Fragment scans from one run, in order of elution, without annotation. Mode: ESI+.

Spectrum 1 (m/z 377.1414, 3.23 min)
243.085, 999; 377.141, 289; 172.086, 191; 216.074, 125; 244.086, 103; 200.079, 68; 129.101, 60; 198.064, 57; 120.080, 55; 359.131, 49; 169.132, 33; 197.125, 21; 217.078, 20; 70.067, 19; 173.087, 19; 84.081, 18; 190.095, 18; 136.076, 17

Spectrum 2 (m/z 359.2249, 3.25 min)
143.116, 999; 86.097, 500; 189.121, 222; 171.110, 97; 144.120, 53; 129.101, 37; 120.079, 34; 87.100, 22; 190.124, 21; 75.056, 20; 84.081, 18; 199.179, 15; 213.120, 12; 169.133, 12; 70.065, 11; 72.082, 10

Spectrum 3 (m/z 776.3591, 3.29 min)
346.121, 999; 217.079, 619; 530.240, 618; 776.357, 447; 185.127, 403; 157.132, 399; 272.158, 287; 459.202, 267; 531.243, 250; 259.089, 241; 383.187, 224; 643.329, 216; 189.083, 188; 512.232, 188; 502.245, 182; 417.156, 180; 254.146, 173; 401.195, 169

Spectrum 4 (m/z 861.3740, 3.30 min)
861.376, 999; 601.240, 771; 859.446, 503; 472.199, 500; 344.142, 442; 730.284, 433; 361.169, 415; 359.116, 349; 488.156, 347; 602.243, 308; 201.121, 271; 229.117, 267; 258.106, 266; 617.194, 251; 373.132, 247; 731.280, 225; 244.091, 210; 241.081, 192

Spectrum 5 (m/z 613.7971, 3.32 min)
185.163, 999; 213.157, 594; 270.117, 474; 86.097, 362; 371.163, 288; 110.070, 234; 239.110, 216; 186.166, 118; 201.120, 101; 229.115, 101; 213.121, 99; 527.251, 89; 211.117, 73; 214.160, 71; 271.118, 67; 214.124, 65; 253.092, 63; 372.165, 60

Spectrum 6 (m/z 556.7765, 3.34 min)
185.163, 999; 156.075, 768; 257.121, 600; 86.097, 459; 213.158, 384; 110.071, 238; 239.111, 193; 413.210, 123; 129.101, 122; 258.125, 105; 186.166, 104; 201.121, 96; 317.105, 90; 229.116, 86; 72.082, 82; 432.129, 79; 157.077, 77; 230.074, 67

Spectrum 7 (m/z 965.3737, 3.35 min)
393.173, 999; 965.373, 428; 394.176, 239; 573.209, 167; 508.198, 154; 212.101, 137; 345.100, 86; 296.121, 83; 376.147, 76; 430.189, 55; 948.347, 50; 458.182, 49; 574.211, 48; 555.198, 47; 509.200, 45; 784.300, 39; 460.125, 37; 395.178, 35

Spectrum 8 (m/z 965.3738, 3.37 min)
393.173, 999; 965.375, 357; 394.176, 204; 573.208, 155; 212.101, 154; 508.199, 151; 345.099, 106; 376.147, 74; 296.121, 72; 948.346, 57; 555.200, 52; 430.190, 51; 460.126, 51; 574.213, 50; 395.178, 48; 509.201, 45; 279.098, 40; 344.143, 40

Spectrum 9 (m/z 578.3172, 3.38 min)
116.070, 999; 373.211, 657; 520.270, 579; 423.219, 558; 227.100, 407; 195.110, 378; 187.143, 342; 393.210, 312; 215.137, 281; 373.714, 281; 129.101, 281; 226.152, 259; 421.736, 258; 490.260, 252; 569.312, 243; 199.105, 237; 519.319, 228; 126.055, 227

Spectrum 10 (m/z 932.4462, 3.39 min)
932.445, 999; 583.266, 145; 502.210, 140; 702.327, 132; 601.269, 116; 798.350, 111; 816.361, 105; 484.196, 99; 431.171, 91; 173.125, 80; 544.255, 76; 817.356, 69; 201.122, 65; 684.313, 61; 260.193, 60; 371.117, 59; 316.146, 58; 371.189, 58

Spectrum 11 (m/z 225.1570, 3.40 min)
111.091, 999; 225.157, 955; 110.082, 155; 109.077, 122; 137.106, 68; 112.094, 57; 123.092, 40; 95.061, 33; 138.127, 27; 124.097, 26; 70.066, 20; 177.139, 18; 168.088, 13

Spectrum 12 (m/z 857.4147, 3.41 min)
857.415, 999; 259.089, 201; 627.257, 129; 246.178, 109; 354.163, 104; 740.330, 87; 483.202, 82; 342.126, 82; 298.175, 75; 741.338, 53; 612.245, 52; 673.333, 46; 169.131, 44; 280.162, 43; 668.363, 42; 197.127, 41; 231.089, 41; 628.254, 41

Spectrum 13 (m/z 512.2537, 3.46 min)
156.076, 999; 110.071, 392; 308.157, 328; 213.120, 256; 269.158, 248; 201.121, 202; 183.111, 162; 173.126, 161; 384.184, 149; 229.116, 121; 181.096, 117; 155.080, 114; 70.067, 106; 195.074, 104; 279.095, 103; 483.250, 100; 129.101, 99; 86.097, 94

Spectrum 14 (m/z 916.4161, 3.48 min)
684.277, 999; 342.126, 773; 916.416, 634; 797.359, 528; 441.193, 446; 685.280, 366; 627.255, 251; 798.361, 241; 673.333, 198; 457.151, 191; 585.209, 177; 227.100, 171; 554.276, 170; 413.198, 146; 740.337, 137; 343.130, 136; 567.199, 135; 666.264, 125

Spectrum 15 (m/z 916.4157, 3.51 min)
342.125, 999; 627.257, 888; 441.193, 563; 684.277, 549; 916.414, 534; 740.339, 468; 628.260, 298; 528.186, 234; 797.358, 222; 741.344, 210; 554.274, 208; 841.384, 186; 227.101, 183; 685.277, 180; 413.199, 174; 328.184, 141; 673.337, 138; 343.130, 137

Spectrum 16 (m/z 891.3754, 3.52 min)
344.142, 999; 888.422, 744; 891.378, 541; 333.153, 497; 889.421, 466; 215.100, 449; 686.292, 418; 244.090, 357; 315.126, 326; 316.128, 308; 757.329, 238; 443.215, 236; 446.221, 234; 587.222, 231; 345.144, 208; 245.075, 207; 415.212, 199; 559.228, 185

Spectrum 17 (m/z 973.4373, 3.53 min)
684.276, 999; 973.437, 865; 797.359, 715; 342.126, 611; 441.193, 352; 685.279, 325; 798.362, 295; 898.407, 246; 585.210, 228; 554.278, 177; 730.353, 161; 567.198, 147; 457.152, 131; 413.198, 121; 556.218, 120; 227.101, 112; 666.266, 106; 343.131, 99

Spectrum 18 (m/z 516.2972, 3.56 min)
171.111, 999; 270.178, 691; 143.117, 664; 247.126, 546; 86.097, 405; 185.162, 340; 213.158, 192; 129.102, 156; 72.082, 151; 271.181, 135; 225.157, 118; 157.096, 91; 242.185, 84; 172.114, 83; 355.268, 82; 248.130, 80; 383.262, 76; 144.120, 71

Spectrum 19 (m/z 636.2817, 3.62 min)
344.179, 999; 213.085, 456; 265.115, 256; 345.181, 202; 185.090, 168; 213.121, 158; 136.075, 132; 197.127, 122; 247.125, 108; 169.132, 74; 326.168, 65; 214.089, 58; 293.111, 52; 70.067, 51; 296.197, 49; 266.118, 47; 312.187, 42; 231.096, 40

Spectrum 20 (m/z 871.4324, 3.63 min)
871.434, 999; 259.091, 216; 483.209, 173; 655.300, 148; 687.333, 100; 327.166, 91; 354.163, 79; 260.194, 77; 370.124, 77; 612.257, 72; 656.313, 72; 213.088, 68; 183.149, 66; 300.189, 65; 484.198, 63; 326.164, 59; 869.430, 57; 343.154, 56

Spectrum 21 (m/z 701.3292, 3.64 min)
169.132, 999; 457.262, 929; 326.168, 696; 342.126, 656; 197.127, 651; 245.074, 624; 441.194, 429; 324.115, 402; 243.132, 382; 570.236, 337; 413.199, 267; 458.264, 260; 395.189, 259; 423.184, 248; 701.330, 227; 261.142, 189; 229.116, 136; 327.172, 127

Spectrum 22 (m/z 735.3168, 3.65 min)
201.122, 999; 229.116, 685; 473.186, 628; 245.073, 506; 211.106, 369; 358.158, 338; 340.147, 310; 183.111, 307; 455.174, 295; 586.270, 280; 517.794, 267; 558.270, 237; 197.127, 218; 150.058, 176; 244.163, 161; 263.140, 151; 312.151, 151; 169.130, 149

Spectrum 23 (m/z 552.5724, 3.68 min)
244.163, 999; 227.101, 829; 197.126, 821; 169.132, 772; 541.293, 682; 199.106, 471; 129.102, 386; 298.138, 377; 298.174, 356; 315.199, 352; 226.154, 297; 70.066, 263; 326.167, 235; 542.294, 232; 280.163, 231; 423.259, 226; 147.112, 216; 173.127, 214

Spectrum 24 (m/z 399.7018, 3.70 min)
120.080, 999; 217.080, 155; 129.102, 124; 245.074, 106; 130.085, 89; 121.083, 80; 103.054, 71; 147.111, 65; 116.069, 55; 249.122, 51; 260.194, 44; 84.082, 36; 70.066, 34; 86.096, 33; 181.057, 27; 233.162, 27; 199.069, 27; 218.081, 25

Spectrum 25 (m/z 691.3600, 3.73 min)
351.200, 999; 252.132, 651; 379.194, 612; 298.137, 526; 397.204, 461; 143.117, 428; 510.288, 246; 352.204, 246; 691.362, 244; 169.095, 206; 295.162, 200; 268.163, 198; 492.277, 185; 209.091, 165; 369.209, 163; 199.106, 163; 280.127, 150; 227.101, 134

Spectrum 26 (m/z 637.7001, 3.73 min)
245.111, 999; 197.126, 270; 169.133, 161; 298.172, 137; 427.252, 127; 246.114, 120; 524.301, 103; 397.241, 92; 377.214, 82; 70.067, 71; 136.076, 56; 213.122, 55; 280.164, 55; 296.193, 55; 395.225, 55; 294.176, 53; 635.382, 51; 201.122, 47

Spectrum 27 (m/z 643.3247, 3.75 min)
300.189, 999; 183.148, 547; 211.143, 458; 231.058, 167; 203.137, 156; 344.142, 148; 301.192, 143; 441.194, 125; 86.097, 121; 212.145, 69; 203.065, 65; 354.164, 49; 316.148, 48; 413.271, 44; 184.152, 43; 298.138, 40; 328.108, 37; 345.146, 34

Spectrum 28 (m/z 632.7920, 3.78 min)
199.179, 999; 86.097, 574; 227.173, 311; 159.090, 276; 216.096, 206; 417.137, 175; 200.182, 164; 276.153, 161; 522.220, 159; 147.112, 136; 258.142, 130; 407.191, 129; 400.109, 125; 129.102, 112; 273.132, 101; 130.064, 94; 130.086, 73; 531.177, 67

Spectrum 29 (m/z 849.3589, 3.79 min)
244.091, 999; 343.158, 654; 587.226, 462; 700.310, 315; 344.145, 294; 472.200, 290; 849.360, 288; 216.097, 275; 701.312, 139; 229.117, 126; 588.229, 124; 245.081, 121; 507.208, 108; 672.314, 101; 358.158, 93; 326.133, 81; 473.199, 79; 263.140, 75

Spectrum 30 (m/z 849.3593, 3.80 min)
244.091, 999; 343.159, 615; 587.226, 366; 216.096, 330; 344.146, 270; 472.199, 235; 700.308, 226; 849.360, 214; 245.075, 185; 229.117, 134; 701.311, 106; 588.231, 104; 201.123, 98; 672.311, 92; 358.158, 91; 226.081, 89; 263.140, 82; 326.132, 77

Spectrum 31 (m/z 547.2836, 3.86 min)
155.081, 999; 127.086, 676; 183.148, 180; 246.075, 149; 280.127, 138; 268.163, 137; 263.102, 136; 240.169, 130; 156.083, 103; 250.153, 90; 382.205, 86; 70.066, 86; 200.069, 79; 221.091, 78; 86.097, 69; 383.191, 67; 337.186, 66; 547.285, 66

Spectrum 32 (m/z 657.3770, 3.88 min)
328.147, 999; 427.216, 727; 199.106, 494; 657.377, 428; 227.101, 395; 399.221, 291; 526.282, 283; 326.168, 281; 171.112, 229; 329.151, 180; 428.220, 175; 310.137, 125; 425.235, 109; 229.115, 104; 102.055, 97; 527.286, 87; 498.291, 86; 409.206, 86

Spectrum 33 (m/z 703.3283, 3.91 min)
344.143, 999; 475.182, 235; 345.146, 168; 362.099, 128; 399.185, 122; 447.188, 116; 441.232, 86; 86.097, 81; 588.265, 80; 229.116, 79; 476.187, 64; 560.272, 61; 247.074, 47; 231.058, 43; 201.123, 40; 116.070, 39; 104.053, 39; 217.134, 38

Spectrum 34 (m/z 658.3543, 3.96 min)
658.354, 999; 86.097, 260; 143.117, 224; 187.142, 111; 425.237, 90; 171.111, 80; 183.111, 77; 215.138, 75; 159.090, 74; 407.224, 67; 637.244, 60; 324.190, 58; 522.219, 58; 175.117, 57; 197.127, 52; 417.138, 52; 407.197, 46; 276.154, 46

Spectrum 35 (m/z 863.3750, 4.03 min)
244.092, 999; 357.175, 567; 601.242, 509; 358.160, 344; 216.096, 286; 714.322, 223; 602.247, 211; 863.379, 191; 245.095, 138; 486.215, 136; 86.097, 129; 245.076, 128; 715.325, 127; 686.334, 124; 243.132, 107; 329.184, 86; 312.155, 76; 226.081, 74

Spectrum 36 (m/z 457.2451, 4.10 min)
201.104, 999; 86.097, 429; 116.070, 357; 229.098, 215; 202.106, 183; 120.079, 134; 229.151, 121; 129.102, 104; 159.095, 60; 136.074, 58; 203.100, 55; 70.067, 52; 156.084, 51; 87.101, 50; 199.179, 48; 110.070, 45; 130.057, 43; 88.021, 38

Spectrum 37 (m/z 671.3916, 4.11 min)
328.148, 999; 441.232, 567; 671.390, 411; 199.106, 380; 227.100, 340; 540.298, 299; 413.237, 274; 329.151, 245; 171.112, 205; 340.185, 196; 442.237, 130; 310.136, 94; 541.303, 90; 414.241, 89; 512.305, 81; 102.055, 79; 439.251, 68; 185.163, 64

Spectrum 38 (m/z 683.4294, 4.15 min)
310.211, 999; 683.430, 538; 211.143, 509; 423.294, 476; 197.127, 465; 311.214, 203; 169.132, 192; 395.299, 187; 570.346, 159; 183.148, 154; 424.297, 129; 227.174, 115; 536.376, 111; 261.143, 108; 199.179, 83; 374.226, 71; 212.146, 70; 198.131, 70

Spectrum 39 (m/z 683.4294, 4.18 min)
310.210, 999; 211.143, 575; 197.128, 469; 683.430, 450; 423.293, 372; 311.213, 211; 169.133, 196; 183.148, 188; 395.299, 160; 570.348, 156; 227.173, 153; 261.143, 115; 424.295, 109; 199.178, 100; 198.130, 78; 212.145, 77; 86.096, 76; 536.378, 65

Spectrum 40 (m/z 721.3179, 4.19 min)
443.156, 999; 425.147, 953; 342.109, 606; 721.316, 524; 213.068, 314; 538.229, 267; 185.073, 257; 215.137, 235; 426.148, 234; 187.144, 226; 556.242, 180; 102.054, 156; 444.156, 150; 328.150, 140; 399.130, 123; 415.164, 114; 528.248, 111; 231.095, 108

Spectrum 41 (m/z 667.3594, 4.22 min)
211.142, 999; 183.147, 922; 439.252, 906; 185.165, 623; 448.705, 609; 227.102, 552; 665.350, 454; 310.210, 435; 340.183, 422; 86.097, 389; 637.216, 386; 449.206, 372; 213.159, 318; 253.092, 276; 512.281, 269; 596.641, 251; 425.138, 205; 199.107, 182

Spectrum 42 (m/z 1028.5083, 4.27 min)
457.262, 999; 1028.506, 457; 572.258, 265; 572.283, 252; 458.267, 222; 215.100, 216; 326.167, 207; 328.185, 206; 358.159, 197; 897.416, 177; 441.194, 170; 768.372, 160; 243.132, 146; 312.154, 128; 169.133, 110; 261.143, 109; 197.128, 108; 573.291, 104

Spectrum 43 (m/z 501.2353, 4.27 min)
245.093, 999; 229.063, 926; 86.097, 311; 257.057, 256; 116.071, 254; 273.089, 237; 183.149, 165; 132.011, 139; 129.101, 132; 246.091, 130; 70.067, 125; 229.152, 91; 211.053, 84; 183.059, 74; 342.236, 72; 84.083, 69; 370.139, 68; 132.084, 68

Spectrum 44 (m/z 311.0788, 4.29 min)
156.076, 999; 156.011, 423; 108.044, 321; 311.080, 228; 245.101, 126; 154.060, 119; 218.022, 89; 173.057, 71; 157.079, 67; 155.069, 65; 92.050, 59; 230.079, 49; 141.053, 38; 127.050, 32; 157.047, 29; 109.048, 24; 157.013, 24; 246.104, 17

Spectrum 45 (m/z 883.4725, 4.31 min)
667.399, 999; 668.402, 417; 881.492, 394; 651.330, 342; 437.237, 294; 324.153, 290; 750.404, 232; 536.305, 189; 883.477, 163; 326.167, 129; 570.348, 128; 439.254, 121; 538.246, 110; 409.238, 100; 652.338, 93; 669.412, 84; 552.263, 77; 340.183, 76

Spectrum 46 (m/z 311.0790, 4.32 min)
156.076, 999; 108.044, 422; 156.011, 342; 311.079, 148; 154.061, 130; 245.101, 103; 173.057, 103; 92.050, 97; 155.068, 71; 218.022, 71; 141.053, 56; 157.078, 56; 230.078, 45; 127.050, 42; 157.048, 37; 109.047, 29; 157.013, 24; 110.060, 21

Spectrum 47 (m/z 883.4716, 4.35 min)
883.472, 999; 526.212, 408; 639.295, 357; 314.134, 350; 326.168, 342; 213.085, 340; 752.378, 328; 570.345, 275; 640.296, 219; 611.301, 165; 439.254, 151; 753.379, 147; 508.201, 144; 527.213, 139; 679.272, 111; 621.282, 105; 571.348, 95; 881.405, 93

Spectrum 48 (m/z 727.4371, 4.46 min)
727.435, 999; 129.102, 506; 244.127, 364; 201.123, 198; 654.401, 180; 226.117, 168; 229.116, 167; 147.076, 151; 86.097, 134; 260.159, 131; 654.904, 127; 288.201, 121; 645.395, 94; 270.109, 92; 358.141, 89; 655.407, 74; 383.270, 72; 130.052, 71

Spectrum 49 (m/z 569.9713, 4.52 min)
243.133, 999; 229.116, 751; 197.129, 612; 328.185, 600; 132.102, 370; 169.133, 353; 86.097, 314; 358.159, 306; 184.071, 259; 201.122, 254; 457.227, 216; 185.165, 215; 297.162, 187; 187.108, 184; 326.167, 182; 72.082, 158; 129.103, 158; 215.103, 146

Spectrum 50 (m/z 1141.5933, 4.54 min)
457.262, 999; 1141.591, 826; 685.340, 413; 572.289, 354; 328.184, 234; 458.268, 234; 441.195, 180; 1010.506, 180; 570.314, 160; 686.336, 158; 326.171, 154; 881.456, 148; 573.288, 111; 441.267, 104; 312.155, 98; 701.329, 98; 229.117, 94; 169.132, 92

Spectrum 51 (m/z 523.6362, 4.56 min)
201.122, 999; 129.102, 488; 86.098, 271; 253.164, 269; 226.116, 197; 147.076, 195; 244.127, 193; 229.117, 165; 503.282, 155; 156.101, 153; 202.124, 144; 270.188, 130; 209.092, 108; 130.049, 107; 84.082, 97; 456.281, 97; 498.303, 95; 141.101, 95

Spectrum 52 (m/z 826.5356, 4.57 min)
327.200, 999; 426.270, 976; 525.337, 867; 214.118, 644; 624.404, 455; 427.273, 348; 186.124, 203; 625.414, 202; 526.343, 187; 299.209, 181; 328.204, 164; 737.486, 163; 313.188, 141; 312.227, 138; 213.160, 130; 412.256, 127; 411.289, 102; 497.344, 102

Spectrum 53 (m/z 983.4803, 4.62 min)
983.477, 999; 705.317, 283; 416.232, 193; 110.071, 168; 677.320, 166; 706.323, 116; 852.387, 112; 707.292, 76; 86.096, 75; 285.134, 70; 531.255, 68; 201.122, 61; 678.311, 61; 316.150, 56; 824.384, 55; 646.280, 51; 253.091, 45; 368.120, 45

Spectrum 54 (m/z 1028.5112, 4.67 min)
598.231, 999; 711.316, 872; 245.074, 496; 810.381, 390; 469.194, 373; 599.237, 352; 712.319, 256; 811.386, 229; 354.164, 184; 570.236, 167; 374.120, 163; 470.194, 129; 358.160, 118; 356.100, 102; 600.240, 101; 812.400, 79; 713.325, 72; 246.077, 69

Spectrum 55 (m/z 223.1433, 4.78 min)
136.099, 999; 149.071, 495; 135.091, 392; 177.138, 70; 137.101, 64; 179.152, 59; 121.075, 40; 150.073, 38; 139.085, 30; 140.058, 30; 223.141, 28; 122.081, 23; 162.114, 22; 178.144, 21; 80.049, 20; 123.092, 17; 164.132, 12; 134.081, 11

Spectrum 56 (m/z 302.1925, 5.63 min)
245.105, 999; 189.042, 800; 203.059, 723; 185.048, 576; 221.070, 478; 207.054, 476; 227.097, 464; 171.033, 434; 263.116, 327; 217.112, 296; 235.120, 269; 153.022, 254; 193.038, 235; 199.099, 213; 167.036, 210; 209.085, 159; 157.018, 122; 175.028, 121

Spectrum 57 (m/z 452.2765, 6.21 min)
280.263, 999; 281.267, 148; 197.086, 81; 196.083, 78; 169.071, 67; 237.148, 48

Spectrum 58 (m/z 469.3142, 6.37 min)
469.314, 999; 259.116, 247; 195.076, 176; 215.088, 86; 260.121, 70; 271.174, 68; 171.064, 61; 196.084, 49

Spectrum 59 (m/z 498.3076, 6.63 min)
217.057, 999; 218.063, 135; 361.277, 110; 457.234, 99; 196.083, 86; 164.011, 83; 195.076, 65; 337.273, 64; 120.969, 55

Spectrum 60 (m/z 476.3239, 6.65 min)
196.083, 999; 169.073, 488; 195.075, 461; 337.272, 269; 263.238, 67; 197.085, 67; 95.087, 66; 279.234, 56; 133.099, 50; 83.087, 43; 338.274, 38; 245.230, 35; 161.133, 32; 194.070, 30

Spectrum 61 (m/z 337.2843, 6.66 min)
337.285, 999; 223.217, 132; 193.133, 124; 211.145, 110; 319.272, 94; 165.140, 49; 110.084, 41

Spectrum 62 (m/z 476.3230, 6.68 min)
196.083, 999; 169.071, 365; 195.074, 260; 197.084, 97; 279.233, 43; 170.073, 41; 245.225, 41; 95.088, 39; 135.119, 27; 133.100, 26; 109.104, 26; 119.083, 26; 175.149, 25; 167.147, 23; 194.066, 22; 263.238, 20

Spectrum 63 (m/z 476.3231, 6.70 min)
196.084, 999; 169.072, 351; 195.075, 331; 197.084, 102; 245.226, 41; 133.103, 38; 139.062, 34; 119.088, 31; 263.240, 24; 135.119, 23; 109.099, 22; 111.067, 21; 95.086, 20; 170.071, 19; 123.114, 19; 83.087, 18; 81.072, 18; 97.100, 17

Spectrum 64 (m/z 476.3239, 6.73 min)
196.083, 999; 195.075, 401; 169.072, 383; 337.271, 101; 197.085, 92; 345.238, 59; 474.284, 49; 95.087, 45; 149.134, 39; 170.072, 33; 139.062, 32; 109.102, 32; 147.121, 30; 121.099, 25; 133.101, 25; 245.227, 25; 83.087, 24; 123.119, 24

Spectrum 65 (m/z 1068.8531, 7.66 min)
768.590, 999; 769.589, 518; 709.514, 403; 766.578, 197; 710.517, 184; 770.596, 106; 707.500, 80; 767.578, 78; 563.543, 66; 146.979, 46; 771.591, 39; 564.536, 38; 708.510, 37

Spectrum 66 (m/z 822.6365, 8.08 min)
184.074, 999; 185.077, 111; 146.982, 101; 822.637, 101; 768.587, 70; 760.537, 54; 86.098, 52; 820.622, 49; 819.611, 38; 125.001, 35; 709.506, 34; 639.534, 32; 759.524, 28; 710.520, 27; 585.533, 24; 761.547, 24; 764.533, 24; 279.263, 22

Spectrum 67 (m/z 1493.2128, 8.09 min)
184.073, 999; 746.604, 643; 747.617, 261; 1493.208, 202; 768.588, 125; 185.079, 119; 748.610, 97; 780.590, 94; 1491.183, 92; 769.586, 79; 1490.209, 76; 760.623, 47

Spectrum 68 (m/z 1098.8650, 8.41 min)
768.588, 999; 769.590, 441; 709.514, 305; 710.516, 115; 766.569, 114; 770.595, 110; 767.575, 66; 146.983, 41; 563.539, 41; 707.500, 32; 86.097, 30; 564.538, 24; 711.529, 20; 771.588, 18; 780.588, 11; 585.528, 10; 708.496, 10

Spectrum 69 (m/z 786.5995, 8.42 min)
184.073, 999; 605.548, 385; 606.555, 132; 603.535, 85; 146.982, 84; 185.077, 84; 786.599, 56; 339.291, 38; 784.606, 33; 341.310, 33; 86.097, 28; 733.516, 25; 604.536, 23; 352.285, 22; 783.586, 21; 724.511, 20; 111.116, 17; 780.596, 14

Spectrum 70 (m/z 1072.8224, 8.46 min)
768.589, 999; 769.591, 494; 709.513, 367; 710.514, 141; 766.570, 120; 770.595, 104; 146.981, 60; 563.543, 58; 767.575, 49; 184.074, 46; 564.544, 28; 711.515, 25; 707.501, 25; 771.591, 22; 585.521, 18; 780.592, 17

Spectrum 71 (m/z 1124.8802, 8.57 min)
768.588, 999; 769.593, 532; 709.517, 375; 710.517, 141; 770.596, 126; 766.572, 120; 563.539, 59; 146.983, 56; 711.519, 46; 767.575, 45; 707.498, 39; 585.523, 23; 86.098, 23; 794.604, 22; 564.543, 22; 795.609, 19; 708.499, 18; 184.073, 18

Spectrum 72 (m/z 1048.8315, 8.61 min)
768.588, 999; 769.592, 533; 709.514, 408; 710.518, 166; 770.597, 163; 766.568, 100; 146.979, 90; 563.536, 77; 767.577, 57; 707.505, 52; 780.580, 45; 184.075, 42; 86.102, 35; 708.503, 32; 771.590, 31; 794.593, 31

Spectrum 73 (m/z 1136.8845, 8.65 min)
780.590, 999; 781.587, 578; 768.587, 498; 184.073, 387; 721.516, 333; 769.594, 252; 722.513, 163; 794.600, 137; 746.612, 126; 146.982, 119; 709.516, 115; 782.567, 110; 792.592, 97; 710.518, 60; 770.597, 59; 723.508, 59; 795.604, 57; 748.610, 52

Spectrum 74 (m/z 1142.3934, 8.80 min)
768.588, 999; 184.074, 381; 769.594, 359; 709.515, 256; 780.586, 227; 781.600, 106; 770.600, 94; 746.599, 84; 710.520, 76; 792.589, 70; 794.605, 67; 711.518, 64; 771.606, 63; 796.598, 61; 766.557, 59; 146.985, 55; 585.520, 52; 721.511, 48

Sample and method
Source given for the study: food metagenome
Mass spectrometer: maXis
Study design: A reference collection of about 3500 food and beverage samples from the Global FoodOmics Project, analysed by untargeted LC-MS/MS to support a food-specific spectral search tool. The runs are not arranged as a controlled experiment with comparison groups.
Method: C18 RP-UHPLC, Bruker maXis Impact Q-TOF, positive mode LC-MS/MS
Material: food and beverage
Extract: ethanol
Data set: Global Foodomics dataset 3500
Keywords: food
Repository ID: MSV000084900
